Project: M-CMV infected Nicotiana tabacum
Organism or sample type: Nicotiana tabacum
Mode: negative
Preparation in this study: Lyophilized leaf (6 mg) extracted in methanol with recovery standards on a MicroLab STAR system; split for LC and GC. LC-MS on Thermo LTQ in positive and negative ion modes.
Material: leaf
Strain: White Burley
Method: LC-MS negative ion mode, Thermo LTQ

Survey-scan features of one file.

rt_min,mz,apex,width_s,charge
5.51,690.6,8.4e2,3,-
5.51,738.7,4.6e3,10,1
5.51,371.4,3.9e3,6,-
5.51,351.4,1.8e3,5,-
5.51,703.7,1.7e3,6,-
5.51,478.6,1.6e3,7,-
5.51,587.7,1.6e3,2,-
5.51,641.7,1.6e3,4,-
5.51,771.6,1.5e3,6,-
5.51,986.9,1.2e3,6,-
5.51,568.7,1.0e3,5,-
5.52,635.2,4.0e3,3,-
5.52,871.6,2.9e3,4,-
5.52,393.8,2.2e3,10,-
5.52,439.4,1.9e3,3,-
5.52,366.9,1.7e3,4,-
5.52,679.8,1.2e3,3,-
5.53,923.5,2.8e3,3,-
5.53,552.8,2.3e3,10,-
5.53,278.6,1.8e3,2,-
5.53,783.7,1.7e3,3,-
5.53,695.0,1.6e3,5,-
5.53,492.4,1.3e3,5,-
5.53,538.5,1.3e3,11,-
5.53,408.1,1.2e3,3,-
5.54,355.3,3.8e3,6,-
5.54,611.1,2.3e3,2,-
5.54,927.5,2.3e3,10,-
5.54,505.5,1.9e3,10,-
5.54,394.1,1.7e3,3,-
5.54,435.2,1.7e3,3,-
5.54,985.6,1.5e3,13,-
5.54,200.2,1.3e3,6,-
5.54,851.6,1.2e3,4,-
5.54,384.5,1.2e3,3,-
5.54,231.2,9.0e2,3,-
5.54,451.5,8.9e2,3,-
5.54,725.7,4.1e3,2,1
5.54,667.6,3.3e3,4,-
5.54,848.9,3.1e3,8,1
5.54,383.4,2.7e3,5,-
5.54,356.3,2.6e3,3,-
5.54,619.8,2.6e3,4,-
5.54,633.2,2.3e3,14,-
5.54,358.5,2.2e3,3,-
5.54,506.8,2.1e3,2,-
5.54,905.7,1.9e3,3,-
5.54,653.0,1.9e3,4,-
5.54,998.3,1.5e3,4,-
5.54,838.1,1.1e3,3,-
5.54,362.4,1.1e3,3,-
5.54,973.5,9.4e2,3,-
5.55,734.7,3.9e3,4,1
5.55,696.8,3.4e3,5,-
5.55,848.4,3.2e3,11,-
5.55,968.7,3.2e3,4,-
5.55,144.3,2.8e3,3,-
5.55,94.1,1.9e3,16,-
5.55,600.7,1.4e3,2,-
5.56,967.7,2.8e3,4,-
5.56,814.7,2.7e3,3,-
5.56,608.6,2.4e3,9,-
5.56,984.4,1.9e3,8,-
5.56,425.5,1.9e3,6,-
5.56,904.6,1.8e3,8,-
5.56,980.8,1.6e3,3,-
5.56,769.8,1.6e3,5,-
5.56,902.6,1.5e3,4,-
5.56,794.5,1.2e3,3,-
5.56,742.6,4.3e3,3,-
5.56,818.6,3.3e3,3,-
5.56,249.3,3.2e3,3,-
5.56,700.7,3.1e3,3,-
5.56,657.0,2.5e3,11,-
5.56,877.7,2.2e3,7,-
5.56,449.6,1.7e3,16,-
5.56,250.4,1.5e3,4,-
5.56,921.7,1.3e3,4,-
5.56,970.5,1.3e3,2,-
5.56,191.2,1.2e3,17,-
5.57,634.6,2.7e3,7,-
5.57,370.6,2.4e3,9,-
5.57,767.7,1.9e3,5,-
5.57,695.7,1.6e3,6,-
5.57,465.5,1.5e3,8,-
5.57,979.4,1.4e3,12,-
5.57,493.6,1.0e3,4,-
5.58,134.5,2.8e3,2,-
5.58,687.6,2.4e3,9,-
5.58,688.7,2.2e3,5,-
5.58,471.7,1.6e3,3,-
5.58,825.6,1.4e3,6,-
5.59,627.0,3.6e3,2,-
5.59,477.5,2.2e3,4,-
5.59,861.9,2.0e3,8,-
5.59,508.6,1.4e3,6,-
5.59,553.7,1.4e3,4,-
5.59,389.1,3.7e3,6,-
5.59,537.5,3.3e3,12,-
5.59,323.4,2.0e3,11,-
5.59,836.6,1.7e3,8,-
5.59,909.1,1.3e3,3,-
5.59,757.6,1.3e3,4,-
5.59,314.7,1.2e3,5,-
5.60,489.4,4.6e3,2,-
5.60,172.4,4.5e3,3,-
5.60,846.9,3.6e3,10,-
5.60,627.4,2.4e3,5,-
5.60,668.0,2.2e3,4,-
5.60,805.0,1.8e3,8,-
5.60,961.5,1.7e3,8,1
5.60,958.9,1.4e3,3,-
5.60,949.5,1.4e3,8,-
5.60,649.7,1.3e3,3,-
5.61,354.9,4.1e3,6,-
5.61,871.7,3.5e3,6,-
5.61,651.2,2.8e3,7,-
5.61,934.9,2.6e3,5,-
5.61,653.4,2.0e3,4,-
5.61,808.7,1.9e3,9,-
5.61,497.5,1.7e3,4,-
5.61,658.7,1.6e3,5,-
5.61,987.0,1.5e3,5,1
5.61,823.8,1.5e3,5,-
5.61,768.8,1.4e3,9,-
5.61,881.2,1.3e3,6,-
5.61,901.7,1.3e3,6,-
5.61,391.4,1.2e3,4,-
5.62,886.3,4.0e3,10,-
5.62,341.5,3.2e3,2,-
5.62,400.6,3.0e3,3,-
5.62,801.6,2.9e3,8,1
5.62,845.7,2.7e3,9,-
5.62,740.7,2.5e3,9,-
5.62,429.1,2.4e3,9,-
5.62,675.7,1.8e3,3,-
5.62,983.4,1.3e3,12,-
5.62,299.4,4.6e3,4,-
5.62,639.5,2.8e3,5,-
5.62,300.5,2.6e3,3,-
5.62,104.1,2.2e3,3,-
5.62,393.3,2.2e3,3,-
5.62,588.5,2.2e3,3,-
5.62,969.6,1.8e3,6,-
5.62,676.8,1.4e3,4,-
5.62,478.6,1.3e3,4,-
5.62,114.0,1.2e3,11,-
5.63,871.2,4.5e3,8,-
5.63,858.7,4.1e3,2,-
5.63,615.4,3.6e3,4,-
5.63,398.7,3.3e3,5,-
5.63,617.6,2.7e3,2,-
5.63,315.1,2.0e3,2,-
5.63,280.4,1.9e3,8,-
5.63,655.8,1.3e3,5,-
5.63,770.8,1.2e3,9,-
5.63,905.9,1.2e3,7,-
5.64,710.9,3.8e3,6,-
5.64,471.5,2.5e3,2,-
5.64,740.9,2.2e3,4,-
5.64,363.5,2.2e3,2,-
5.64,424.6,2.0e3,3,-
5.64,182.3,2.0e3,5,-
5.64,726.6,1.6e3,5,-
5.64,549.6,1.3e3,6,-
5.64,890.5,1.2e3,14,-
5.64,536.7,1.2e3,3,-
5.64,310.7,9.2e2,5,-
5.65,372.7,4.4e3,8,-
5.65,381.0,3.2e3,7,-
5.65,307.4,3.2e3,3,-
5.65,443.4,3.1e3,4,-
5.65,415.2,2.7e3,10,-
5.65,263.4,2.4e3,4,-
5.65,407.6,2.0e3,4,-
5.65,829.5,1.9e3,6,-
5.65,664.1,1.7e3,7,-
5.65,818.6,1.6e3,4,-
5.65,130.1,1.5e3,5,-
5.65,620.8,1.3e3,9,-
5.65,540.6,1.3e3,4,-
5.65,837.8,1.2e3,5,-
5.65,976.7,1.0e3,4,-
5.65,853.1,1.0e3,4,-
5.65,207.1,9.7e2,9,-
5.65,654.7,7.6e2,2,-
5.65,974.5,7.5e2,3,-
5.66,956.5,2.9e3,3,-
5.66,439.6,1.8e3,6,-
5.66,578.8,1.7e3,3,-
5.66,507.6,1.5e3,16,-
5.66,658.0,1.4e3,6,-
5.66,85.0,1.1e3,13,-
5.66,497.4,8.3e2,3,-
5.66,830.2,3.4e3,10,-
5.66,820.5,2.7e3,6,-
5.66,857.7,2.5e3,5,-
5.66,903.5,1.4e3,3,-
5.67,795.7,2.9e3,5,-
5.67,421.3,2.2e3,2,-
5.67,881.4,1.5e3,4,-
5.67,977.8,1.2e3,4,-
5.68,699.5,2.8e3,2,-
5.68,291.4,2.5e3,3,-
5.68,609.2,1.6e3,4,-
5.68,979.7,1.5e3,5,-
5.68,978.6,1.3e3,5,-
5.68,999.4,1.2e3,6,-
5.68,610.5,1.0e3,6,-
5.68,314.6,3.0e3,2,-
5.68,964.5,2.3e3,4,-
5.68,846.1,1.8e3,6,-
5.68,781.5,1.7e3,11,-
5.68,966.7,1.5e3,2,-
5.68,822.5,1.1e3,6,-
5.68,462.6,1.0e3,4,-
5.68,707.7,9.9e2,3,-
5.69,816.7,4.5e3,6,-
5.69,635.2,3.4e3,3,-
5.69,888.4,3.0e3,6,-
5.69,733.7,2.7e3,5,-
5.69,823.4,1.1e3,3,-
5.69,438.7,9.2e2,6,-
5.70,671.0,4.4e3,3,-
5.70,715.3,4.2e3,3,-
5.70,689.3,4.1e3,4,1
5.71,396.9,4.7e3,5,-
5.71,702.9,3.7e3,4,-
5.71,160.4,2.3e3,5,-
5.71,952.6,2.2e3,4,-
5.71,641.6,1.6e3,5,-
5.71,496.4,1.2e3,5,-
5.71,886.0,4.0e3,7,1
5.71,606.9,3.7e3,2,-
5.71,415.5,3.5e3,3,-
5.71,795.4,3.1e3,5,-
5.71,705.5,3.0e3,3,-
5.71,847.1,2.3e3,2,-
5.71,688.7,1.6e3,4,-
5.71,823.8,1.6e3,3,1
5.71,845.0,1.5e3,4,-
5.71,455.6,1.3e3,4,-
5.72,935.7,3.8e3,2,-
5.72,889.5,2.4e3,5,-
5.72,656.7,2.3e3,3,-
5.72,970.9,1.9e3,8,-
5.72,902.0,1.3e3,6,-
5.72,797.5,1.2e3,4,-
5.73,951.7,3.5e3,5,-
5.73,420.6,3.0e3,5,-
5.73,837.4,2.9e3,9,-
5.73,857.4,2.9e3,7,-
5.73,877.7,2.8e3,9,1
5.73,516.4,2.7e3,3,-
5.73,525.6,2.6e3,4,-
5.73,755.7,2.4e3,3,-
5.73,690.6,1.8e3,3,-
5.73,393.6,1.8e3,3,-
5.73,786.5,1.4e3,6,-
5.73,957.2,1.3e3,3,-
5.73,539.6,1.1e3,2,-
5.73,120.0,8.7e2,5,-
5.73,440.0,8.4e2,4,-
5.73,139.1,8.1e2,3,-
5.73,722.7,4.2e3,2,-
5.73,723.7,3.8e3,2,-
5.73,649.7,3.8e3,2,-
5.73,819.3,3.6e3,6,-
5.73,416.5,3.5e3,4,-
5.73,365.3,3.0e3,7,-
5.73,363.4,2.7e3,1,-
5.73,602.5,2.5e3,3,-
5.73,821.4,2.4e3,4,-
5.73,754.9,2.1e3,6,-
5.73,553.5,1.8e3,5,-
5.73,945.5,1.7e3,7,-
5.73,90.0,1.5e3,4,-
5.73,706.7,1.2e3,6,-
5.73,391.4,9.0e2,3,-
5.74,854.1,4.8e3,7,-
5.74,394.8,4.4e3,2,-
5.74,870.8,3.9e3,13,-
5.74,635.6,3.5e3,7,-
5.74,813.6,2.8e3,5,-
5.74,591.6,2.7e3,3,-
5.74,383.6,2.6e3,4,-
5.74,730.9,2.3e3,3,-
5.74,683.5,2.1e3,5,-
5.74,581.2,1.2e3,2,-
5.75,663.0,4.2e3,11,-
5.75,841.3,3.1e3,4,-
5.75,264.4,2.8e3,6,-
5.75,963.6,2.2e3,7,-
5.75,966.5,2.0e3,5,-
5.75,910.2,1.4e3,5,-
5.75,856.5,4.4e3,10,-
5.75,633.5,3.1e3,4,-
5.75,485.1,2.1e3,6,-
5.75,838.6,2.0e3,5,-
5.75,980.2,1.6e3,3,-
5.75,231.2,1.3e3,6,-
5.75,326.5,1.3e3,2,-
5.75,585.6,9.6e2,3,-
5.76,308.5,4.8e3,3,-
5.76,594.3,3.5e3,2,-
5.76,396.3,3.1e3,3,-
5.76,181.2,3.0e3,10,-
5.76,453.6,1.6e3,4,-
5.76,555.6,1.5e3,8,-
5.76,452.4,1.3e3,4,-
5.76,893.6,1.2e3,4,-
5.77,106.2,4.0e3,3,-
5.77,840.2,3.6e3,8,-
5.77,352.4,3.5e3,4,-
5.77,814.7,3.4e3,8,-
5.77,855.0,3.3e3,8,-
5.77,233.3,2.8e3,7,-
5.77,368.4,2.6e3,3,-
5.77,593.5,2.5e3,4,-
5.77,994.8,2.3e3,3,-
5.77,579.4,1.5e3,4,-
5.77,866.9,1.1e3,5,-
5.78,615.3,4.8e3,2,-
5.78,630.2,4.8e3,2,-
5.78,607.4,4.7e3,10,1
5.78,328.6,4.5e3,4,-
5.78,668.7,3.3e3,10,-
5.78,837.0,3.1e3,3,-
5.78,425.5,2.9e3,3,-
5.78,128.3,2.7e3,4,-
5.78,614.6,2.6e3,3,-
5.78,728.7,2.5e3,3,-
5.78,904.2,2.2e3,2,-
5.78,818.9,2.1e3,8,-
5.78,657.0,1.8e3,3,-
5.78,725.7,1.7e3,4,-
5.78,527.6,1.6e3,3,-
5.78,235.3,1.6e3,3,-
5.78,605.8,1.5e3,4,-
5.78,538.5,1.5e3,7,-
5.78,250.3,1.3e3,12,-
5.78,800.9,1.3e3,3,-
5.79,885.2,4.2e3,5,-
5.79,994.2,2.6e3,5,-
5.79,809.6,2.4e3,4,1
5.79,520.6,2.1e3,14,-
5.79,981.5,2.1e3,4,-
5.79,819.9,2.1e3,4,-
5.79,888.7,2.1e3,3,1
5.79,633.0,1.9e3,6,-
5.79,594.9,1.8e3,7,-
5.79,852.7,1.7e3,9,-
5.79,434.6,1.5e3,5,-
5.79,211.2,1.3e3,23,-
5.79,657.6,1.3e3,4,-
5.79,967.8,1.1e3,5,-
5.79,406.5,4.2e3,4,-
5.79,836.3,3.7e3,3,-
5.79,634.5,3.5e3,3,-
5.79,708.8,3.1e3,6,-
5.79,740.9,2.9e3,4,-
5.79,753.6,2.9e3,6,-
5.79,545.5,2.8e3,3,-
5.79,835.6,2.7e3,3,-
5.79,688.3,2.6e3,3,-
5.79,648.8,2.4e3,7,-
5.79,249.3,2.2e3,7,-
5.79,620.7,2.0e3,6,-
5.79,563.7,1.7e3,8,-
5.79,901.6,1.5e3,7,1
5.79,271.4,1.4e3,4,-
5.79,387.2,1.3e3,5,-
5.80,448.6,4.1e3,34,-
5.80,680.7,4.1e3,9,-
5.80,554.7,3.3e3,2,-
5.80,738.7,3.2e3,4,1
5.80,682.8,2.9e3,7,-
5.80,756.3,2.3e3,7,-
5.80,596.5,2.2e3,19,1
5.80,506.7,2.1e3,5,-
5.80,811.6,2.0e3,5,-
5.80,771.8,1.9e3,5,-
5.80,971.7,1.9e3,7,-
5.80,505.5,1.8e3,6,-
5.80,497.5,1.7e3,8,-
5.80,809.1,1.3e3,4,-
5.80,583.5,1.2e3,5,-
5.81,351.4,4.9e3,3,-
5.81,733.7,2.9e3,4,-
5.81,343.4,2.8e3,7,-
5.81,609.5,2.5e3,4,1
5.81,172.3,2.2e3,3,-
5.81,694.8,2.2e3,10,1
5.81,494.7,2.1e3,5,-
5.81,812.5,1.8e3,2,-
5.81,412.3,1.7e3,4,-
5.81,825.7,1.6e3,4,-
5.81,116.0,1.5e3,5,-
5.81,298.4,1.4e3,5,-
5.81,587.5,1.1e3,3,-
